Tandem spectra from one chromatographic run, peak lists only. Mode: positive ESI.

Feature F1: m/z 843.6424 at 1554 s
{"mass": [177.190, 221.181, 265.306, 309.301, 341.281, 353.312, 385.393, 397.310, 441.321, 485.326, 591.462, 755.749, 799.721, 800.773], "h": [0.244, 0.222, 0.531, 0.528, 0.818, 0.489, 0.942, 0.398, 0.279, 0.275, 1.000, 0.465, 0.528, 0.227]}

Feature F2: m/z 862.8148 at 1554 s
{"mass": [221.180, 265.191, 309.339, 341.375, 353.311, 385.331, 397.297, 441.289, 591.486, 843.715, 844.706, 845.688, 846.639], "h": [0.021, 0.029, 0.041, 0.044, 0.035, 0.063, 0.029, 0.021, 0.043, 1.000, 0.443, 0.120, 0.020]}

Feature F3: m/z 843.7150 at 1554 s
{"mass": [177.181, 221.270, 265.300, 309.301, 341.341, 353.302, 385.326, 397.323, 441.297, 591.445, 592.506, 755.739, 799.654, 800.719], "h": [0.257, 0.337, 0.391, 0.457, 0.739, 0.452, 1.000, 0.381, 0.253, 0.893, 0.310, 0.538, 0.479, 0.257]}

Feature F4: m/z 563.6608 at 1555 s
{"mass": [121.084, 135.143, 139.105, 177.212, 209.224, 221.271, 237.204, 239.265, 240.265, 251.250, 471.743, 489.658, 507.538, 561.763], "h": [0.122, 0.267, 0.101, 0.093, 0.042, 0.051, 0.078, 0.449, 0.084, 1.000, 0.046, 0.132, 0.045, 0.175]}

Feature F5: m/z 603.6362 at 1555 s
{"mass": [135.065, 173.055, 219.229, 251.305, 252.285, 265.322, 279.347, 335.328, 336.368, 511.670, 529.657, 530.757, 547.540, 603.630], "h": [0.308, 0.048, 0.053, 0.636, 0.071, 0.164, 1.000, 0.902, 0.105, 0.148, 0.271, 0.094, 0.054, 0.371]}

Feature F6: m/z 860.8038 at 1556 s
{"mass": [221.114, 265.193, 309.280, 341.326, 353.348, 385.446, 397.335, 441.384, 591.481, 799.559, 841.612, 842.797, 843.729, 844.659], "h": [0.026, 0.034, 0.043, 0.048, 0.040, 0.064, 0.043, 0.030, 0.067, 0.027, 0.144, 0.104, 1.000, 0.439]}

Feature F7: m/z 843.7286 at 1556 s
{"mass": [177.165, 221.250, 265.182, 309.275, 341.405, 353.208, 385.321, 397.322, 441.273, 485.367, 591.344, 592.418, 755.531, 799.459], "h": [0.228, 0.253, 0.463, 0.414, 0.590, 0.421, 0.626, 0.320, 0.297, 0.177, 1.000, 0.273, 0.392, 0.488]}

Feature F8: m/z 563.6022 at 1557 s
{"mass": [121.107, 123.166, 153.012, 191.170, 195.161, 223.169, 234.267, 251.256, 252.253, 295.285, 314.295, 489.522, 507.601, 561.651], "h": [0.239, 0.166, 0.054, 0.060, 0.061, 0.049, 0.100, 1.000, 0.148, 0.038, 0.056, 0.139, 0.043, 0.213]}

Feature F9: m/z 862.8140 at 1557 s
{"mass": [265.228, 309.198, 341.271, 353.248, 385.301, 397.202, 441.403, 591.425, 755.685, 799.695, 843.621, 844.601, 845.679, 846.738], "h": [0.035, 0.037, 0.056, 0.032, 0.063, 0.030, 0.024, 0.050, 0.022, 0.027, 1.000, 0.441, 0.127, 0.022]}

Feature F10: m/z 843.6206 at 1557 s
{"mass": [221.134, 265.196, 309.309, 341.417, 353.309, 385.311, 397.303, 441.338, 485.222, 591.471, 592.529, 755.678, 756.565, 799.704], "h": [0.275, 0.446, 0.419, 0.552, 0.421, 1.000, 0.365, 0.272, 0.220, 0.800, 0.172, 0.542, 0.205, 0.604]}

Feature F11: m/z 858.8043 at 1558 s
{"mass": [221.220, 265.195, 309.145, 353.278, 385.411, 397.379, 441.404, 591.537, 788.634, 799.657, 839.804, 841.640, 842.781, 843.627], "h": [0.039, 0.061, 0.044, 0.061, 0.055, 0.045, 0.032, 0.095, 0.040, 0.033, 0.048, 0.740, 0.374, 1.000]}

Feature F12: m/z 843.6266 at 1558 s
{"mass": [177.198, 221.178, 265.215, 309.212, 339.357, 353.270, 383.405, 385.274, 397.326, 591.394, 753.596, 755.606, 797.712, 799.708], "h": [0.296, 0.320, 0.422, 0.504, 0.240, 0.312, 0.283, 0.490, 0.328, 1.000, 0.249, 0.326, 0.273, 0.401]}

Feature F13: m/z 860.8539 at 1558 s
{"mass": [221.176, 265.095, 309.177, 341.292, 353.315, 385.333, 397.379, 485.297, 591.433, 799.323, 841.691, 842.806, 843.640, 844.620], "h": [0.035, 0.049, 0.044, 0.052, 0.053, 0.067, 0.036, 0.029, 0.071, 0.040, 0.329, 0.232, 1.000, 0.448]}

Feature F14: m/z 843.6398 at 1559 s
{"mass": [177.056, 221.146, 265.210, 309.240, 341.339, 353.381, 385.339, 397.340, 441.350, 485.367, 529.481, 591.496, 755.582, 799.751], "h": [0.285, 0.335, 0.484, 0.542, 0.537, 0.439, 0.612, 0.348, 0.350, 0.249, 0.210, 1.000, 0.334, 0.406]}

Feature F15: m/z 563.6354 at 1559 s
{"mass": [125.147, 137.114, 149.127, 163.186, 177.198, 209.124, 233.233, 234.182, 239.239, 251.201, 252.268, 297.316, 489.691, 561.519], "h": [0.080, 0.316, 0.392, 0.146, 0.114, 0.039, 0.542, 0.046, 0.569, 1.000, 0.175, 0.044, 0.138, 0.287]}

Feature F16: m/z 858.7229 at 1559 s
{"mass": [265.248, 309.280, 339.200, 353.306, 383.365, 441.302, 591.430, 753.538, 797.506, 839.721, 841.000, 841.606, 842.640, 843.678], "h": [0.047, 0.053, 0.061, 0.034, 0.031, 0.039, 0.069, 0.035, 0.036, 0.092, 0.119, 1.000, 0.452, 0.294]}

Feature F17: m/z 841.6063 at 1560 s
{"mass": [177.207, 221.282, 265.275, 309.307, 339.395, 353.332, 383.290, 397.279, 441.323, 591.439, 592.577, 753.450, 797.564, 839.682], "h": [0.436, 0.296, 0.411, 0.788, 0.769, 0.346, 0.579, 0.299, 0.271, 1.000, 0.306, 0.424, 0.676, 0.281]}

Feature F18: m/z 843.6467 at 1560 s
{"mass": [177.151, 221.234, 265.312, 309.276, 341.357, 353.345, 385.382, 397.364, 441.330, 485.335, 591.496, 592.521, 755.639, 799.617], "h": [0.270, 0.276, 0.345, 0.469, 0.544, 0.436, 1.000, 0.350, 0.200, 0.192, 0.839, 0.228, 0.492, 0.576]}

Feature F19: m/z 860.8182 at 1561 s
{"mass": [221.204, 265.281, 309.267, 339.273, 341.294, 353.318, 385.298, 397.290, 441.295, 591.334, 841.609, 842.655, 843.590, 844.658], "h": [0.031, 0.051, 0.060, 0.028, 0.052, 0.068, 0.052, 0.055, 0.044, 0.096, 0.688, 0.323, 1.000, 0.475]}

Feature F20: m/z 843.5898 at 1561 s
{"mass": [221.243, 265.212, 309.275, 339.320, 341.379, 353.302, 383.364, 385.280, 397.104, 441.295, 591.388, 755.703, 797.639, 799.650], "h": [0.346, 0.428, 0.672, 0.363, 0.562, 0.510, 0.284, 0.402, 0.354, 0.357, 1.000, 0.350, 0.412, 0.353]}

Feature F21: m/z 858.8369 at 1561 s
{"mass": [177.148, 221.146, 265.153, 309.228, 339.408, 353.341, 385.446, 397.380, 441.492, 591.483, 839.862, 841.703, 842.634, 843.692], "h": [0.024, 0.029, 0.047, 0.049, 0.041, 0.043, 0.025, 0.031, 0.035, 0.073, 0.042, 1.000, 0.354, 0.446]}

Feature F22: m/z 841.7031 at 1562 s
{"mass": [221.169, 265.167, 309.187, 338.830, 353.194, 383.425, 397.382, 441.397, 485.376, 503.489, 591.373, 753.386, 797.482, 798.461], "h": [0.303, 0.421, 0.471, 0.222, 0.428, 0.559, 0.409, 0.275, 0.194, 0.151, 1.000, 0.222, 0.646, 0.208]}

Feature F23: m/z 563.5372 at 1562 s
{"mass": [121.135, 124.153, 139.106, 191.219, 209.253, 231.281, 233.292, 240.269, 251.282, 252.316, 293.294, 313.315, 507.461, 561.627], "h": [0.159, 0.060, 0.065, 0.056, 0.046, 0.043, 0.489, 0.090, 1.000, 0.107, 0.031, 0.152, 0.066, 0.527]}

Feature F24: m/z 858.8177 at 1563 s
{"mass": [177.172, 221.140, 265.179, 339.353, 353.389, 383.375, 397.410, 441.302, 591.526, 839.595, 841.665, 842.652, 843.692], "h": [0.026, 0.020, 0.033, 0.037, 0.036, 0.031, 0.025, 0.022, 0.052, 0.033, 1.000, 0.384, 0.121]}

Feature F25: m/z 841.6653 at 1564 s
{"mass": [177.165, 221.193, 265.275, 309.311, 339.399, 353.317, 383.215, 397.257, 441.478, 485.385, 591.424, 753.636, 797.597, 839.977], "h": [0.189, 0.320, 0.483, 0.429, 0.504, 0.488, 0.376, 0.283, 0.225, 0.202, 1.000, 0.634, 0.450, 0.223]}

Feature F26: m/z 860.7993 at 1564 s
{"mass": [177.167, 221.150, 265.204, 309.197, 339.342, 341.422, 353.251, 397.381, 441.428, 591.424, 841.682, 842.700, 843.702, 844.595], "h": [0.030, 0.036, 0.064, 0.053, 0.031, 0.030, 0.051, 0.043, 0.037, 0.071, 1.000, 0.442, 0.646, 0.214]}

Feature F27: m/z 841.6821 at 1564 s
{"mass": [177.207, 221.278, 265.286, 309.246, 339.286, 353.128, 383.421, 397.242, 591.405, 592.427, 621.526, 709.510, 753.650, 797.547], "h": [0.303, 0.370, 0.347, 0.530, 0.510, 0.304, 0.394, 0.399, 1.000, 0.292, 0.172, 0.271, 0.577, 0.358]}

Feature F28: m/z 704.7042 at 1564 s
{"mass": [561.645, 563.524, 564.558, 567.000], "h": [0.118, 1.000, 0.344, 0.031]}

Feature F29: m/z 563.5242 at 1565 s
{"mass": [121.119, 123.142, 125.158, 135.152, 139.061, 150.902, 233.285, 234.271, 239.200, 251.271, 252.305, 307.325, 489.653, 561.702], "h": [0.138, 0.177, 0.077, 0.311, 0.083, 0.124, 0.384, 0.079, 0.511, 0.846, 0.157, 0.365, 0.113, 1.000]}

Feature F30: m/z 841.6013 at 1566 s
{"mass": [177.205, 221.206, 265.210, 309.319, 339.292, 353.270, 383.291, 397.307, 591.343, 709.508, 735.588, 753.466, 797.492, 823.335], "h": [0.329, 0.337, 0.618, 0.572, 0.698, 0.507, 0.757, 0.437, 1.000, 0.261, 0.337, 0.430, 0.703, 0.252]}

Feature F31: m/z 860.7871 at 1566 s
{"mass": [177.222, 221.214, 265.240, 309.306, 339.308, 353.198, 383.294, 397.258, 441.303, 591.484, 841.599, 842.609, 843.616, 844.754], "h": [0.024, 0.026, 0.049, 0.044, 0.036, 0.041, 0.036, 0.035, 0.025, 0.074, 1.000, 0.418, 0.403, 0.165]}

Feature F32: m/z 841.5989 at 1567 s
{"mass": [177.207, 221.232, 265.231, 309.296, 339.405, 353.202, 383.311, 397.351, 441.376, 591.414, 665.626, 709.459, 753.550, 797.546], "h": [0.377, 0.458, 0.568, 0.541, 0.689, 0.602, 0.514, 0.382, 0.406, 1.000, 0.227, 0.288, 0.544, 0.689]}

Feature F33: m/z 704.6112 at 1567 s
{"mass": [561.668, 562.935, 563.616, 564.587, 566.854], "h": [0.251, 0.196, 1.000, 0.311, 0.054]}

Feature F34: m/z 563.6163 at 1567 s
{"mass": [121.141, 135.161, 149.140, 151.198, 163.192, 219.201, 233.251, 240.225, 251.303, 252.290, 307.345, 308.345, 489.357, 561.630], "h": [0.122, 0.205, 0.144, 0.086, 0.087, 0.038, 0.221, 0.033, 0.510, 0.113, 0.156, 0.031, 0.040, 1.000]}

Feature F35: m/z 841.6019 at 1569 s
{"mass": [177.128, 221.223, 265.236, 309.136, 339.323, 353.238, 383.300, 397.339, 441.326, 485.401, 591.375, 753.568, 754.597, 797.730], "h": [0.289, 0.396, 0.469, 0.604, 0.714, 0.299, 0.577, 0.406, 0.188, 0.290, 1.000, 0.385, 0.192, 0.505]}

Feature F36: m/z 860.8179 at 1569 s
{"mass": [221.223, 265.161, 309.293, 339.298, 353.314, 383.259, 397.419, 441.369, 485.407, 591.466, 841.636, 842.705, 843.669, 844.623], "h": [0.026, 0.041, 0.047, 0.039, 0.037, 0.043, 0.030, 0.025, 0.026, 0.060, 1.000, 0.462, 0.332, 0.111]}

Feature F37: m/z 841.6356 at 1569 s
{"mass": [177.187, 265.201, 309.357, 339.292, 353.223, 383.186, 397.303, 441.384, 533.530, 591.380, 647.504, 753.568, 754.571, 797.704], "h": [0.238, 0.256, 0.427, 0.382, 0.407, 0.462, 0.331, 0.214, 0.157, 1.000, 0.180, 0.390, 0.176, 0.578]}

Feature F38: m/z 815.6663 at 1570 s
{"mass": [177.164, 221.121, 265.202, 269.151, 309.290, 313.363, 353.316, 357.247, 397.386, 541.413, 543.468, 591.463, 727.536, 771.591], "h": [0.372, 0.235, 0.365, 0.470, 0.311, 0.567, 0.379, 0.755, 0.350, 0.470, 0.636, 1.000, 0.294, 0.506]}

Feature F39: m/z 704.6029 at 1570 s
{"mass": [561.625, 562.605, 563.586, 564.591, 567.005, 634.865], "h": [0.532, 0.241, 1.000, 0.336, 0.072, 0.023]}

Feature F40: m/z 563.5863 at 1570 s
{"mass": [135.173, 137.173, 149.175, 163.186, 165.177, 219.232, 233.292, 234.291, 239.251, 251.245, 307.379, 313.341, 487.683, 561.568], "h": [0.139, 0.068, 0.089, 0.063, 0.029, 0.047, 0.171, 0.035, 0.073, 0.323, 0.184, 0.025, 0.067, 1.000]}

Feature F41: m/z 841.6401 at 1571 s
{"mass": [177.193, 221.267, 265.307, 309.282, 339.341, 353.256, 383.457, 397.175, 441.298, 559.412, 591.510, 709.579, 753.644, 797.556], "h": [0.443, 0.485, 0.507, 0.571, 0.593, 0.711, 0.570, 0.347, 0.247, 0.239, 1.000, 0.305, 0.738, 0.690]}

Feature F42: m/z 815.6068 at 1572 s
{"mass": [177.199, 221.190, 265.227, 309.252, 313.391, 353.382, 357.238, 397.425, 441.398, 541.312, 543.517, 591.404, 727.542, 771.686], "h": [0.300, 0.320, 0.402, 0.566, 0.595, 0.526, 0.891, 0.373, 0.355, 0.330, 0.392, 1.000, 0.546, 0.450]}

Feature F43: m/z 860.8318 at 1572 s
{"mass": [265.209, 309.274, 339.255, 353.177, 383.349, 397.295, 441.292, 485.393, 591.340, 797.514, 841.617, 842.605, 843.576, 844.727], "h": [0.024, 0.047, 0.046, 0.036, 0.041, 0.026, 0.029, 0.023, 0.050, 0.022, 1.000, 0.448, 0.258, 0.078]}

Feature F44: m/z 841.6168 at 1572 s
{"mass": [177.178, 221.242, 265.165, 309.250, 339.406, 353.258, 383.278, 397.254, 441.367, 485.344, 591.441, 753.530, 754.674, 797.574], "h": [0.256, 0.318, 0.607, 0.577, 0.644, 0.263, 0.496, 0.452, 0.265, 0.298, 1.000, 0.336, 0.229, 0.462]}

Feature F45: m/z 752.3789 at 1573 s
{"mass": [368.438, 369.406, 561.568, 563.528, 732.670, 733.515, 735.214, 749.613, 750.618], "h": [0.432, 0.073, 0.052, 1.000, 0.025, 0.075, 0.404, 0.118, 0.037]}

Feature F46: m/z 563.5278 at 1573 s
{"mass": [121.137, 127.137, 151.166, 173.161, 191.212, 219.204, 221.034, 232.081, 237.222, 251.288, 323.383, 325.248, 507.671, 561.775], "h": [0.189, 0.071, 0.325, 0.057, 0.046, 0.073, 0.050, 0.030, 0.201, 1.000, 0.080, 0.051, 0.066, 0.369]}

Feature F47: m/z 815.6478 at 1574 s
{"mass": [177.215, 265.219, 269.172, 309.297, 313.379, 353.375, 357.205, 397.374, 441.341, 485.358, 591.522, 683.575, 727.603, 771.633], "h": [0.317, 0.489, 0.257, 0.519, 0.781, 0.477, 1.000, 0.332, 0.331, 0.247, 0.875, 0.237, 0.425, 0.766]}

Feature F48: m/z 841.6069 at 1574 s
{"mass": [177.195, 221.211, 265.244, 309.254, 339.265, 353.233, 383.349, 397.357, 441.334, 529.385, 577.535, 591.450, 753.530, 797.551], "h": [0.333, 0.454, 0.413, 0.561, 0.591, 0.529, 0.519, 0.281, 0.378, 0.220, 0.225, 1.000, 0.485, 0.850]}

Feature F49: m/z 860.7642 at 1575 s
{"mass": [265.228, 309.258, 339.293, 353.412, 383.328, 397.347, 441.419, 591.539, 753.665, 797.709, 841.619, 842.605, 843.693, 844.685], "h": [0.034, 0.039, 0.038, 0.036, 0.047, 0.033, 0.023, 0.053, 0.022, 0.026, 1.000, 0.486, 0.251, 0.075]}

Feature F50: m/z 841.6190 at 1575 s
{"mass": [177.218, 221.157, 265.276, 309.205, 339.383, 353.250, 383.281, 397.345, 441.318, 529.329, 591.475, 753.621, 797.543, 798.603], "h": [0.197, 0.258, 0.433, 0.421, 0.282, 0.385, 0.574, 0.242, 0.196, 0.179, 1.000, 0.454, 0.329, 0.262]}

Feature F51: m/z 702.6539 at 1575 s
{"mass": [561.591, 562.567, 566.925, 634.826, 683.396], "h": [1.000, 0.372, 0.151, 0.046, 0.029]}

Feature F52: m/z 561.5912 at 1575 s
{"mass": [135.129, 137.179, 151.079, 163.177, 177.208, 209.204, 238.275, 251.214, 293.314, 295.354, 308.385, 311.332, 488.676, 506.738], "h": [0.959, 0.227, 0.235, 0.343, 0.209, 0.137, 0.219, 1.000, 0.339, 0.147, 0.081, 0.174, 0.262, 0.090]}

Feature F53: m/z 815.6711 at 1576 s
{"mass": [177.125, 221.101, 265.154, 309.193, 313.323, 353.270, 357.263, 397.368, 441.416, 485.413, 507.504, 591.425, 727.618, 771.578], "h": [0.457, 0.452, 0.407, 0.645, 0.723, 0.509, 1.000, 0.403, 0.389, 0.296, 0.252, 0.948, 0.612, 0.601]}

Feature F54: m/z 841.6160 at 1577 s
{"mass": [177.091, 221.212, 265.278, 309.291, 339.302, 353.238, 383.322, 397.282, 441.283, 529.556, 591.492, 753.647, 797.563, 798.641], "h": [0.293, 0.291, 0.573, 0.411, 0.587, 0.327, 0.603, 0.276, 0.307, 0.245, 1.000, 0.553, 0.500, 0.194]}

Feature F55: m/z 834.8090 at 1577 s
{"mass": [177.035, 221.143, 265.183, 309.287, 313.269, 353.350, 357.289, 397.368, 591.482, 771.624, 815.591, 816.622, 817.671, 818.712], "h": [0.025, 0.025, 0.035, 0.046, 0.040, 0.039, 0.053, 0.026, 0.050, 0.021, 1.000, 0.437, 0.138, 0.030]}

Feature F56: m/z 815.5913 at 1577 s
{"mass": [221.208, 265.194, 269.248, 309.130, 313.289, 353.175, 357.393, 397.217, 441.344, 573.472, 591.422, 683.636, 727.549, 771.550], "h": [0.339, 0.479, 0.270, 0.487, 0.681, 0.478, 1.000, 0.489, 0.344, 0.217, 0.952, 0.217, 0.520, 0.518]}

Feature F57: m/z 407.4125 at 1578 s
{"mass": [360.400, 361.397, 362.410, 391.462], "h": [1.000, 0.259, 0.029, 0.095]}

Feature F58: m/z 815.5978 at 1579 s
{"mass": [177.145, 221.171, 265.192, 309.268, 313.368, 353.254, 357.368, 397.387, 441.384, 485.404, 591.377, 592.473, 727.616, 771.588], "h": [0.394, 0.292, 0.602, 0.412, 0.869, 0.456, 0.786, 0.413, 0.281, 0.276, 1.000, 0.283, 0.574, 0.445]}

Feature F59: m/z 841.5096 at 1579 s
{"mass": [265.259, 309.285, 339.322, 353.350, 383.341, 397.264, 441.295, 485.449, 591.480, 753.604, 797.502, 798.674, 823.535, 839.908], "h": [0.554, 0.567, 0.649, 0.686, 0.710, 0.568, 0.350, 0.295, 1.000, 0.507, 0.705, 0.276, 0.284, 0.260]}

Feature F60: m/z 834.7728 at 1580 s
{"mass": [177.213, 221.240, 265.247, 309.303, 313.220, 353.316, 357.313, 397.189, 591.457, 771.568, 815.545, 816.631, 817.632, 818.691], "h": [0.027, 0.028, 0.042, 0.046, 0.046, 0.039, 0.045, 0.024, 0.050, 0.027, 1.000, 0.436, 0.115, 0.022]}

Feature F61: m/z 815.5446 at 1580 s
{"mass": [177.212, 221.117, 265.237, 309.256, 353.249, 357.253, 397.307, 441.302, 485.461, 591.341, 592.483, 683.535, 727.605, 771.667], "h": [0.259, 0.354, 0.444, 0.479, 0.443, 1.000, 0.360, 0.223, 0.178, 0.999, 0.270, 0.201, 0.363, 0.603]}

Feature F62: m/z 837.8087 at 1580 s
{"mass": [269.198, 559.397, 561.449, 635.047, 702.892, 767.525, 770.926, 774.701, 777.906, 817.671, 818.678, 819.754, 820.775, 835.773], "h": [0.028, 0.113, 0.069, 0.050, 0.322, 0.045, 0.138, 0.031, 0.046, 0.195, 1.000, 0.256, 0.044, 0.275]}

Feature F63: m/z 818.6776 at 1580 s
{"mass": [177.193, 269.122, 313.263, 357.227, 358.197, 541.402, 543.440, 545.510, 593.490, 594.508, 730.550, 774.350, 799.745, 801.636], "h": [0.329, 0.776, 0.392, 0.555, 0.674, 0.325, 1.000, 0.608, 0.508, 0.453, 0.483, 0.591, 0.624, 0.431]}

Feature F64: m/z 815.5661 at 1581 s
{"mass": [177.125, 221.258, 265.279, 309.248, 313.249, 353.282, 357.306, 397.309, 551.457, 591.474, 683.682, 727.696, 771.606, 772.668], "h": [0.378, 0.525, 0.591, 0.742, 0.861, 0.504, 0.931, 0.419, 0.275, 1.000, 0.264, 0.516, 0.642, 0.284]}

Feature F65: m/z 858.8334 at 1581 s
{"mass": [265.250, 309.159, 339.251, 353.198, 383.343, 579.474, 581.587, 591.411, 839.774, 841.100, 841.703, 842.553, 843.671, 856.685], "h": [0.040, 0.045, 0.035, 0.038, 0.036, 0.037, 0.041, 0.079, 0.133, 0.198, 1.000, 0.428, 0.091, 0.086]}

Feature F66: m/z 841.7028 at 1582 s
{"mass": [177.231, 221.135, 265.288, 309.292, 339.199, 353.375, 383.460, 397.286, 441.407, 485.398, 591.480, 753.600, 797.621, 798.770], "h": [0.373, 0.324, 0.509, 0.498, 0.337, 0.413, 0.378, 0.315, 0.245, 0.259, 1.000, 0.446, 0.620, 0.237]}

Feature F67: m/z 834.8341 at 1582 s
{"mass": [177.207, 221.258, 265.235, 309.298, 313.333, 353.260, 357.306, 397.274, 591.373, 727.666, 771.601, 815.587, 816.614, 817.687], "h": [0.028, 0.032, 0.040, 0.049, 0.044, 0.032, 0.061, 0.032, 0.049, 0.024, 0.026, 1.000, 0.466, 0.123]}

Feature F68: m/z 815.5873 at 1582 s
{"mass": [177.186, 221.175, 265.139, 309.262, 313.361, 353.348, 357.309, 397.442, 441.386, 591.477, 595.611, 727.540, 771.519, 772.569], "h": [0.521, 0.401, 0.593, 0.502, 0.590, 0.360, 1.000, 0.331, 0.368, 0.883, 0.238, 0.539, 0.601, 0.241]}

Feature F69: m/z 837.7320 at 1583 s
{"mass": [269.171, 527.492, 559.346, 561.508, 563.501, 702.823, 767.689, 770.910, 777.781, 817.643, 818.625, 819.649, 820.756, 835.686], "h": [0.031, 0.031, 0.118, 0.044, 0.036, 0.323, 0.037, 0.111, 0.030, 0.208, 1.000, 0.249, 0.054, 0.158]}

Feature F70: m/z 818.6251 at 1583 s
{"mass": [177.181, 269.098, 355.070, 357.022, 358.343, 359.246, 542.502, 543.521, 544.490, 545.528, 593.544, 594.572, 730.595, 801.619], "h": [0.460, 0.755, 0.561, 0.487, 0.963, 0.488, 0.455, 0.839, 0.672, 0.809, 1.000, 0.509, 0.881, 0.615]}

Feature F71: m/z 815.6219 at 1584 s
{"mass": [177.229, 221.208, 265.197, 309.299, 313.387, 353.237, 357.251, 397.241, 441.470, 485.454, 591.438, 727.556, 771.483, 772.683], "h": [0.492, 0.366, 0.593, 0.566, 0.750, 0.567, 1.000, 0.396, 0.267, 0.329, 0.952, 0.758, 0.757, 0.313]}

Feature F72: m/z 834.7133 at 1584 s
{"mass": [177.103, 221.171, 265.248, 309.227, 313.307, 353.348, 357.237, 397.301, 441.243, 591.467, 771.694, 815.665, 816.652, 817.699], "h": [0.028, 0.023, 0.030, 0.034, 0.043, 0.033, 0.053, 0.022, 0.023, 0.040, 0.025, 1.000, 0.439, 0.130]}

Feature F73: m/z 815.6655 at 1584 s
{"mass": [177.222, 221.209, 265.286, 309.233, 313.328, 353.216, 357.263, 397.305, 441.325, 485.388, 591.452, 683.558, 727.587, 771.568], "h": [0.293, 0.284, 0.544, 0.561, 0.814, 0.463, 0.852, 0.430, 0.372, 0.392, 1.000, 0.260, 0.488, 0.698]}

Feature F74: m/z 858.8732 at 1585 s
{"mass": [265.177, 339.323, 577.495, 578.436, 581.438, 591.452, 790.659, 839.008, 839.695, 840.900, 841.646, 842.622, 843.674, 856.721], "h": [0.040, 0.052, 0.045, 0.043, 0.054, 0.074, 0.045, 0.050, 0.156, 0.167, 1.000, 0.492, 0.085, 0.123]}

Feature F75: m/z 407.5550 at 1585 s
{"mass": [360.393, 361.378, 362.338, 391.447], "h": [1.000, 0.257, 0.034, 0.048]}

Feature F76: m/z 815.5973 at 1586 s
{"mass": [177.087, 221.148, 265.226, 309.233, 313.306, 353.190, 357.287, 397.283, 441.376, 529.257, 591.473, 683.487, 727.621, 771.727], "h": [0.333, 0.316, 0.412, 0.634, 0.571, 0.469, 0.818, 0.379, 0.380, 0.226, 1.000, 0.270, 0.438, 0.605]}

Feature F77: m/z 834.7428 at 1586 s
{"mass": [221.279, 265.199, 309.300, 313.283, 353.269, 357.296, 397.269, 591.473, 727.587, 771.524, 815.621, 816.603, 817.587, 818.709], "h": [0.027, 0.035, 0.040, 0.041, 0.036, 0.060, 0.026, 0.054, 0.021, 0.020, 1.000, 0.464, 0.141, 0.022]}

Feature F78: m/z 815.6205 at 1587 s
{"mass": [177.207, 221.219, 265.314, 309.276, 313.240, 353.209, 357.314, 397.397, 441.276, 485.260, 591.425, 592.480, 727.567, 771.589], "h": [0.480, 0.317, 0.471, 0.550, 0.860, 0.411, 1.000, 0.434, 0.276, 0.281, 0.925, 0.245, 0.458, 0.697]}

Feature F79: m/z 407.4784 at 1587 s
{"mass": [360.378, 361.350, 362.426], "h": [1.000, 0.244, 0.031]}

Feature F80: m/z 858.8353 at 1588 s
{"mass": [309.214, 339.258, 383.298, 577.448, 578.425, 581.480, 591.427, 790.673, 838.944, 839.725, 841.447, 842.596, 843.737, 856.785], "h": [0.044, 0.049, 0.045, 0.047, 0.049, 0.079, 0.060, 0.057, 0.068, 0.190, 1.000, 0.407, 0.073, 0.151]}

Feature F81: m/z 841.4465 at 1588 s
{"mass": [177.211, 221.189, 309.190, 353.318, 383.383, 397.456, 441.378, 485.395, 591.537, 753.677, 797.629, 821.601, 823.725, 839.832], "h": [0.292, 0.297, 0.390, 0.307, 0.440, 0.264, 0.271, 0.302, 1.000, 0.355, 0.419, 0.438, 0.289, 0.410]}

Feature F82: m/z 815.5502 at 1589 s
{"mass": [177.115, 221.196, 265.233, 309.254, 313.334, 353.359, 357.321, 397.372, 441.375, 485.392, 591.451, 595.569, 727.552, 771.577], "h": [0.314, 0.294, 0.631, 0.488, 0.729, 0.449, 0.904, 0.414, 0.275, 0.259, 1.000, 0.235, 0.440, 0.427]}

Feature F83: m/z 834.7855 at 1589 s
{"mass": [221.147, 265.165, 309.269, 313.253, 353.372, 357.257, 397.368, 485.305, 591.530, 815.627, 816.695, 817.625, 818.676], "h": [0.023, 0.033, 0.028, 0.040, 0.029, 0.063, 0.025, 0.021, 0.039, 1.000, 0.460, 0.108, 0.024]}

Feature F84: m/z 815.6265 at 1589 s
{"mass": [177.201, 221.112, 265.194, 309.232, 353.306, 357.353, 397.463, 441.438, 485.479, 551.557, 591.415, 592.437, 727.584, 771.620], "h": [0.343, 0.352, 0.438, 0.448, 0.434, 0.987, 0.314, 0.292, 0.189, 0.194, 1.000, 0.175, 0.549, 0.499]}

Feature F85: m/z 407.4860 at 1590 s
{"mass": [361.410, 389.162, 390.204], "h": [1.000, 0.056, 0.022]}

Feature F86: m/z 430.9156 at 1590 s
{"mass": [226.996, 294.979, 362.896, 363.980, 366.347, 383.306, 384.282, 412.206, 413.266], "h": [0.221, 0.212, 1.000, 0.063, 0.028, 0.024, 0.027, 0.073, 0.043]}

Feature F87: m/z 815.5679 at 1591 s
{"mass": [221.178, 265.225, 309.202, 313.302, 353.270, 357.388, 397.413, 441.380, 485.462, 551.536, 591.449, 727.560, 771.601, 772.496], "h": [0.413, 0.581, 0.651, 0.811, 0.465, 1.000, 0.380, 0.330, 0.248, 0.321, 0.992, 0.487, 0.826, 0.266]}

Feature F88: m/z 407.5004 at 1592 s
{"mass": [361.437, 362.402, 388.361, 389.133, 391.399, 405.379], "h": [1.000, 0.159, 0.025, 0.043, 0.130, 0.037]}

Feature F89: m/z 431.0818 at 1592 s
{"mass": [226.996, 294.981, 362.918, 364.000, 366.284, 383.241, 412.170, 413.322], "h": [0.220, 0.254, 1.000, 0.055, 0.022, 0.035, 0.078, 0.043]}

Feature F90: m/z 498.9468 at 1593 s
{"mass": [227.047, 295.033, 341.185, 363.018, 363.982, 430.910, 431.975, 479.411, 481.407, 482.382], "h": [0.094, 0.082, 0.030, 0.686, 0.035, 1.000, 0.065, 0.028, 0.460, 0.127]}

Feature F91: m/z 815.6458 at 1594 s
{"mass": [177.224, 221.060, 265.204, 309.303, 313.374, 353.348, 357.307, 397.382, 441.406, 485.440, 591.381, 727.596, 771.632, 795.624], "h": [0.405, 0.295, 0.604, 0.500, 0.821, 0.426, 1.000, 0.415, 0.296, 0.250, 0.870, 0.461, 0.653, 0.222]}

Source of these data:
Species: Halalkaliarchaeum desulfuricum
Mass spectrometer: LTQ XL
This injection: setting: hypersaline lake isolate; material: archaeal biomass lipid extract
Data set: Lipidome of archaea From Hypersaline Lakes2
MassIVE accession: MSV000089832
